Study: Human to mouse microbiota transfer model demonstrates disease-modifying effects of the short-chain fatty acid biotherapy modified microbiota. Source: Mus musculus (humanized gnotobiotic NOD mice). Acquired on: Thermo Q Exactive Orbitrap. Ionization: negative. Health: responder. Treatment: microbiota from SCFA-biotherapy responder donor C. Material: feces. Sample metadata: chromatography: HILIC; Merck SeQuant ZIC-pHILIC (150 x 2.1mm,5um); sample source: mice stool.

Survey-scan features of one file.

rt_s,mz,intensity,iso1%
847,202.0354,4.0e5,-
848,203.0672,2.4e6,9
848,333.0281,8.2e5,-
848,251.1399,3.4e5,-
849,305.0874,2.3e6,13
849,219.0509,1.1e6,-
849,335.1459,7.4e5,-
849,203.0560,6.6e5,-
849,295.1295,5.8e5,25
849,313.0561,3.7e5,-
850,294.0833,1.4e6,-
850,261.1090,8.7e5,-
850,209.0663,6.2e5,-
850,341.1344,4.1e5,-
850,379.1054,3.3e5,-
850,161.9991,2.7e5,-
852,283.1047,2.7e5,-
853,231.0982,8.0e5,-
853,164.0114,3.8e5,-
853,294.0637,2.6e5,-
854,288.1204,1.4e6,-
854,311.1224,5.1e5,-
855,281.1254,1.7e6,-
855,424.1831,3.8e5,-
855,195.0319,2.7e5,-
855,169.0504,2.6e5,-
855,94.9805,2.3e6,-
855,207.9919,6.9e5,-
855,215.0671,3.8e5,-
855,158.0456,3.3e5,-
855,259.0705,3.1e5,-
856,182.9932,7.8e5,-
856,392.1937,7.6e5,26
856,269.1138,7.2e5,-
856,314.0858,5.4e5,-
856,283.1414,3.1e5,-
857,237.0614,9.5e5,-
857,319.1147,9.2e5,17
857,509.0929,7.6e5,28
857,329.0301,7.1e5,-
